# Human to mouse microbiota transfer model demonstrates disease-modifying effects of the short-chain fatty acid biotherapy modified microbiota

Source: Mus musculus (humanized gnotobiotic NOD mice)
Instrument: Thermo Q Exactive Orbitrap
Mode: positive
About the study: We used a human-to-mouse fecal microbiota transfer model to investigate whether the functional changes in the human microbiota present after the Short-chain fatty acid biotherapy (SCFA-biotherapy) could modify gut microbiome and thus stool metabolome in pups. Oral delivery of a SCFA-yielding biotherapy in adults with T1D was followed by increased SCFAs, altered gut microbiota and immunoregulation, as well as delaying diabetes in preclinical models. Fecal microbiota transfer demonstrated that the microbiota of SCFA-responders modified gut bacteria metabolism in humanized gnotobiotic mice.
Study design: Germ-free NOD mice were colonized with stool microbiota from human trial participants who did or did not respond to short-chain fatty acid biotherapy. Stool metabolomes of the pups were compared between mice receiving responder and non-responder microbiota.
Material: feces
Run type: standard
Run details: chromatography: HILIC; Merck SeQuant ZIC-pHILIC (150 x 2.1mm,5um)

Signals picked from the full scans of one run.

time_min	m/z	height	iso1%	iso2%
0.88	140.082	8.4e5	-	-
3.17	462.147	1.7e7	39	27
3.17	447.120	1.3e6	28	8
3.22	536.167	3.3e6	52	32
3.23	445.121	4.2e6	41	-
3.23	554.177	1.3e6	51	36
3.25	480.158	3.8e6	45	-
3.27	391.285	1.6e6	28	-
3.30	482.156	1.1e6	42	15
3.30	372.102	8.4e5	-	-
3.33	379.239	1.3e6	-	-
3.34	371.102	2.1e6	-	-
3.36	406.139	2.8e6	-	-
3.36	408.137	7.2e5	29	-
3.38	389.112	6.5e6	36	-
3.38	322.078	9.1e5	-	-
3.39	366.373	7.4e5	-	-
3.39	378.358	7.1e5	28	-
3.41	338.342	3.3e7	23	3
3.41	355.369	1.3e6	-	-
3.41	369.352	9.9e5	22	-
3.42	391.110	1.4e6	-	-
3.42	407.140	9.9e5	-	-
3.42	325.238	7.0e5	-	-
3.44	430.244	2.1e6	26	-
3.44	336.327	1.6e6	-	-
3.47	310.311	3.0e6	24	-
3.47	299.062	7.2e5	25	-
3.48	297.083	4.3e6	-	-
3.48	364.343	8.9e5	-	-
3.50	332.120	5.1e6	29	17
3.50	315.093	1.5e6	29	21
3.50	279.232	7.3e5	-	-
3.52	320.316	3.9e6	26	-
3.52	306.301	2.3e6	23	-
3.53	303.290	6.4e6	20	-
3.53	279.160	5.7e6	16	-
3.53	282.280	2.8e6	25	-
3.53	289.274	2.1e6	19	-
3.53	298.083	1.2e6	-	-
3.53	368.227	9.7e5	-	-
3.53	277.180	8.7e5	-	-
3.53	319.187	8.4e5	-	-
3.53	161.096	7.9e5	-	-
3.53	438.234	7.8e5	-	-
3.55	280.264	3.2e6	-	-
3.55	458.235	1.7e6	-	-
3.55	292.285	1.4e6	-	-
3.55	332.280	1.2e6	20	-
3.55	267.172	7.0e5	-	-
3.56	119.086	1.3e6	-	-
3.58	432.239	3.4e7	27	5
3.58	552.297	7.1e5	-	-
3.59	248.059	1.4e6	-	-
3.61	415.212	1.7e7	26	-
3.61	223.064	9.1e6	-	-
3.61	275.259	1.1e6	-	-
3.61	225.060	9.4e5	-	-
3.61	305.171	7.6e5	-	-
3.62	308.280	2.9e6	20	-
3.62	224.064	1.5e6	-	-
3.62	281.179	1.5e6	17	-
3.62	278.248	1.3e6	26	-
3.62	286.202	9.9e5	-	-
3.64	265.257	1.4e6	-	-
3.65	308.134	3.2e6	19	-
3.67	247.227	1.2e7	-	-
3.67	280.176	9.4e6	-	-
3.67	244.228	3.9e6	-	-
3.67	177.055	3.8e6	11	-
3.67	227.165	1.6e6	12	-
3.67	249.170	8.8e5	-	-
3.67	308.171	7.3e5	-	-
3.69	263.149	1.7e7	14	3
3.69	225.149	1.0e7	14	-
3.69	264.254	8.4e6	-	-
3.69	291.217	3.1e6	-	-
3.69	288.254	1.7e6	21	-
3.69	173.081	1.6e6	-	-
3.69	219.175	1.6e6	-	-
3.69	291.253	1.3e6	21	-
3.69	159.066	1.2e6	-	-
3.69	179.107	9.1e5	-	-
3.69	417.217	7.5e5	-	-
3.70	209.191	7.8e6	16	-
3.70	149.024	5.5e6	-	-
3.70	153.128	3.6e6	12	-
3.70	135.117	2.9e6	-	-
3.70	109.101	9.3e5	-	-
3.70	121.101	7.7e5	-	-
3.72	191.180	5.5e6	18	-
3.72	308.244	3.3e6	20	-
3.72	276.217	2.5e6	15	-
3.72	253.180	9.0e5	-	-
3.72	269.175	7.5e5	-	-
3.73	223.097	3.7e6	14	-
3.73	387.181	2.6e6	25	-
3.73	404.207	2.0e6	27	-
3.73	195.139	2.0e6	-	-
3.73	276.145	8.5e5	-	-
3.73	237.185	7.2e5	-	-
3.75	248.231	1.8e6	12	-
3.75	236.113	1.1e6	-	-
3.75	216.160	7.3e5	-	-
3.76	241.144	1.9e6	-	-
3.76	233.175	1.5e6	-	-
3.78	272.186	3.5e6	16	-
3.78	255.160	2.5e6	14	-
3.78	223.133	2.2e6	-	-
3.78	151.112	1.3e6	-	-
3.78	171.138	7.5e5	-	-
3.79	123.081	7.1e5	-	-
3.81	269.100	2.2e6	-	-
3.81	256.227	8.9e5	-	-
3.81	231.135	7.3e5	-	-
3.81	133.101	7.0e5	-	-
3.84	200.201	1.3e6	15	-
3.84	151.149	9.0e5	-	-
3.86	316.212	1.4e7	18	-
3.86	158.154	4.6e6	11	-
3.86	268.118	1.3e6	-	-
3.86	183.079	9.1e5	-	-
3.86	222.077	7.8e5	-	-
3.86	123.117	7.1e5	-	-
3.87	254.103	7.4e6	13	-
3.87	239.128	1.7e6	-	-
3.87	119.071	1.2e6	-	-
3.87	243.183	7.9e5	32	-
3.87	193.159	7.0e5	-	-
3.89	228.196	2.0e7	-	-
3.89	205.108	3.1e6	11	-
3.89	250.178	7.5e5	-	-
3.92	202.181	1.3e6	-	-
3.92	175.097	1.2e6	-	-
3.92	207.127	7.0e5	-	-
3.93	229.200	3.4e6	8	-
3.93	222.134	1.6e6	-	-
3.93	211.170	1.1e6	-	-
3.93	163.076	1.0e6	-	-
3.93	169.123	8.3e5	-	-
3.93	183.139	7.0e5	-	-
3.95	207.160	1.3e8	11	1
3.95	151.097	8.5e6	7	6
3.95	222.113	2.4e6	15	-
3.95	214.181	1.8e6	-	-
3.95	383.161	1.7e6	-	-
3.95	220.097	7.6e5	-	-
3.95	174.113	7.2e5	-	-
3.96	224.186	6.0e7	12	2
3.96	145.123	2.0e6	11	14
3.96	89.060	1.6e6	-	-
3.96	232.191	8.6e5	-	-
3.96	234.134	7.0e5	-	-
3.98	202.144	9.8e7	11	1
3.98	339.228	1.2e6	-	-
3.98	184.134	7.9e5	-	-
4.00	224.127	3.2e6	14	-
4.00	133.086	2.9e6	9	-
4.00	246.108	1.8e6	-	-
4.01	172.170	2.4e6	13	-
4.01	403.281	9.9e5	27	-
4.01	229.143	9.9e5	-	-
4.01	286.100	9.3e5	-	-
4.03	163.133	1.7e6	-	-
4.03	127.112	1.5e6	-	-
4.03	367.166	8.1e5	28	-
4.04	200.165	3.6e6	15	-
4.04	313.082	2.2e6	20	-
4.06	251.186	4.2e6	-	-
4.06	302.160	1.8e6	16	-
4.06	220.134	1.3e6	-	-
4.06	224.092	1.2e6	-	-
4.06	211.133	7.8e5	-	-
4.09	246.170	8.1e5	-	-
4.14	160.076	9.1e6	13	-
4.14	186.149	1.4e6	-	-
4.15	192.103	9.2e5	-	-
4.15	198.186	8.8e5	-	-
4.18	359.124	9.4e6	21	4
4.18	159.066	7.9e6	8	-
4.18	216.196	2.2e6	-	-
4.18	194.103	7.6e5	-	-
4.20	167.082	1.7e6	12	-
4.21	266.173	8.6e5	14	-
4.23	244.191	1.7e7	15	2
4.23	226.181	8.8e6	-	-
4.23	208.097	1.1e6	-	-
4.23	218.139	7.3e5	-	-
4.25	309.087	1.0e7	19	3
4.25	399.155	1.1e6	-	-
4.25	291.077	8.7e5	-	-
4.25	171.150	8.0e5	-	-
4.26	237.170	7.8e5	-	-
4.28	381.275	1.5e6	22	-
4.29	130.065	4.6e6	10	-
4.29	149.118	3.9e6	8	-
4.29	183.102	1.5e6	9	-
4.31	166.144	7.6e5	-	-
4.34	450.322	3.7e6	33	-
4.34	432.311	2.0e6	34	-
4.34	414.301	1.9e6	32	-
4.34	467.349	1.7e6	-	-
4.39	172.134	3.5e6	-	-
4.39	178.087	1.8e6	11	-
4.39	472.304	1.2e6	32	-
4.40	343.295	7.7e5	25	-
4.43	388.254	1.5e6	16	-
4.43	102.092	8.6e5	-	-
4.45	193.144	1.8e6	12	-
4.47	105.034	1.8e6	9	-
4.47	121.078	7.9e5	-	-
4.48	192.066	1.2e6	10	-
4.48	121.051	8.2e5	-	-
4.55	155.107	1.2e6	-	-
4.55	135.102	8.4e5	-	-
4.56	344.228	5.6e6	17	3
4.56	212.165	1.3e6	14	-
4.58	230.176	1.4e6	14	-
4.58	173.118	8.1e5	-	-
4.61	206.082	1.2e6	14	-
4.61	327.202	8.7e5	17	-
4.61	121.047	6.9e5	-	-
4.72	279.077	7.9e5	21	-
4.73	300.202	1.2e7	16	2
4.73	283.176	4.0e6	13	-
4.75	121.048	7.6e5	-	-
4.80	91.054	1.1e6	-	-
4.81	343.129	1.8e6	21	-
4.81	300.217	7.1e5	-	-
4.87	91.054	3.2e6	-	-
4.90	121.048	1.0e6	-	-
4.92	246.053	7.2e5	-	-
4.94	208.097	3.2e8	12	1
4.94	191.092	1.7e7	8	-
4.94	345.181	1.7e7	22	3
4.94	105.070	8.8e6	11	-
4.94	133.065	4.2e6	10	-
4.94	230.079	4.1e6	11	-
4.94	225.124	3.3e6	13	-
4.94	190.087	2.6e6	-	-
4.94	252.061	1.5e6	16	-
4.95	213.074	2.5e6	12	-
4.95	328.176	2.1e6	19	-
4.95	159.066	1.4e6	-	-
4.95	100.076	1.1e6	-	-
4.97	216.160	1.7e6	-	-
4.97	198.149	1.5e6	-	-
4.97	208.058	9.4e5	-	-
4.98	208.077	2.6e6	-	-
5.03	239.149	2.0e7	11	3
5.03	256.176	1.4e7	10	-
5.03	302.196	6.5e6	19	-
5.03	210.077	5.4e6	14	-
5.03	121.029	3.0e6	7	-
5.03	162.092	2.9e6	14	-
5.03	126.092	1.2e6	-	-
5.03	112.087	1.1e6	-	-
5.03	121.048	9.8e5	-	-
5.04	120.081	1.0e7	11	-
5.04	148.040	9.5e6	8	-
5.04	166.087	6.6e6	11	-
5.04	120.045	4.9e6	-	-
5.04	599.402	4.6e6	35	-
5.04	140.107	3.3e6	-	-
5.04	169.086	2.5e6	14	-
5.04	141.091	2.0e6	-	-
5.04	105.034	2.0e6	-	-
5.04	167.107	1.4e6	-	-
5.04	143.107	1.4e6	-	-
5.04	300.707	1.2e6	-	-
5.04	159.102	1.1e6	-	-
5.04	204.124	1.0e6	-	-
5.04	187.097	1.0e6	-	-
5.04	347.161	9.9e5	-	-
5.04	185.118	9.4e5	-	-
5.04	184.134	7.1e5	-	-
5.06	195.123	3.0e7	10	2
5.06	166.050	5.8e6	8	-
5.06	316.082	4.1e6	16	-
5.06	138.055	1.4e6	-	-
5.06	217.107	1.1e6	-	-
5.06	372.250	9.1e5	-	-
5.06	133.086	8.2e5	-	-
5.07	163.123	8.3e5	-	-
5.09	176.071	8.8e6	-	-
5.09	153.055	4.7e6	10	-
5.09	212.150	3.9e6	-	-
5.09	100.076	1.7e6	-	-
5.11	178.050	1.3e7	10	-
5.11	195.077	3.9e6	-	-
5.14	373.234	4.9e6	20	-
5.14	152.071	3.2e6	9	-
5.14	121.072	2.5e6	-	-
5.14	177.074	1.1e6	-	-
5.14	138.101	1.0e6	-	-
5.14	148.076	8.2e5	-	-
5.15	194.082	4.9e8	10	1
5.15	331.166	2.2e7	-	-
5.15	91.054	1.4e7	-	-
5.15	121.069	2.8e6	-	-
5.15	238.046	1.9e6	-	-
5.15	387.155	1.5e6	26	-
5.15	232.038	8.2e5	-	-
5.17	211.108	4.3e6	14	-
5.18	216.064	4.3e6	-	-
5.18	194.106	3.1e6	-	-
5.18	194.116	2.6e6	-	-
5.18	194.152	1.1e6	-	-
5.18	194.043	7.7e5	-	-
5.20	194.100	4.0e6	-	-
5.20	194.067	4.0e6	-	-
5.20	121.074	2.1e6	-	-
5.20	92.057	1.2e6	-	-
5.20	138.102	8.3e5	-	-
5.23	332.169	4.3e6	-	-
5.23	194.048	2.2e6	-	-
5.26	146.060	1.1e7	10	-
5.29	207.077	2.1e6	-	-
5.29	162.055	1.5e6	-	-
5.29	121.056	1.5e6	-	-
5.31	114.092	2.1e6	7	-
5.31	121.080	2.0e6	-	-
5.31	121.048	1.8e6	-	-
5.31	138.110	7.9e5	-	-
5.32	214.091	7.9e5	-	-
5.35	344.161	7.2e5	-	-
5.37	138.080	7.9e5	-	-
5.41	123.044	1.2e6	-	-
5.45	138.102	7.1e5	-	-
5.56	121.056	1.8e6	-	-
5.57	349.181	8.5e5	-	-
5.59	121.053	1.3e6	-	-
5.60	139.095	8.3e6	4	-
5.62	121.065	2.1e8	9	-
5.62	118.065	4.2e6	-	-
5.62	122.060	1.8e6	-	-
5.62	175.113	1.6e6	-	-
5.62	175.058	1.1e6	-	-
5.62	138.110	7.1e5	-	-
5.63	179.082	9.4e5	-	-
5.68	138.092	9.2e7	-	-
5.74	186.053	1.0e6	-	-
5.76	164.071	4.8e6	12	-
5.76	121.050	1.5e6	-	-
5.76	130.075	1.1e6	-	-
5.76	130.049	9.5e5	-	-
5.76	243.088	8.8e5	-	-
5.78	175.103	3.6e6	-	-
5.78	175.062	2.6e6	-	-
5.78	175.116	1.9e6	-	-
5.78	121.082	1.2e6	-	-
5.78	175.146	9.5e5	-	-
5.78	138.103	8.0e5	-	-
5.79	103.054	1.8e6	-	-
5.81	175.087	4.4e8	11	-
5.81	130.065	1.4e8	9	-
5.81	312.171	2.4e7	-	-
5.81	158.060	1.6e7	12	-
5.81	192.114	5.4e6	-	-
5.81	151.097	4.6e6	7	-
5.81	93.037	1.2e6	-	-
5.81	306.154	8.4e5	-	-
5.82	168.124	2.5e6	-	-
5.84	349.165	2.6e6	29	-
5.84	175.024	8.1e5	-	-
5.85	176.084	2.9e6	-	-
5.85	175.066	1.8e6	-	-
5.87	175.058	1.9e6	-	-
5.87	197.069	9.2e5	-	-
5.88	177.094	2.7e6	-	-
5.88	130.083	7.8e5	-	-
5.90	313.175	4.8e6	16	-
5.90	100.076	4.5e6	-	-
5.90	175.071	3.2e6	-	-
5.90	206.101	1.0e6	-	-
5.90	130.057	9.1e5	-	-
5.90	138.080	7.3e5	-	-
5.92	175.074	2.7e6	-	-
5.95	206.172	1.5e6	-	-
5.95	331.255	8.2e5	-	-
5.96	138.102	7.0e5	-	-
5.99	175.061	1.7e6	-	-
5.99	433.252	7.1e5	-	-
6.03	206.106	1.7e6	-	-
6.04	91.054	8.5e5	-	-
6.04	206.062	7.1e5	-	-
6.07	121.058	1.4e6	-	-
6.09	175.058	9.0e5	-	-
6.18	121.080	1.2e6	-	-
6.35	121.050	1.2e6	-	-
6.37	453.846	1.2e6	-	-
6.40	121.074	1.2e6	-	-
6.42	121.077	9.5e5	-	-
6.48	206.106	1.6e6	-	-
6.48	121.052	1.4e6	-	-
6.51	121.081	1.3e6	-	-
6.54	206.101	9.7e5	-	-
6.57	696.539	1.3e6	-	-
6.59	276.729	2.0e6	-	-
6.59	194.057	8.9e5	-	-
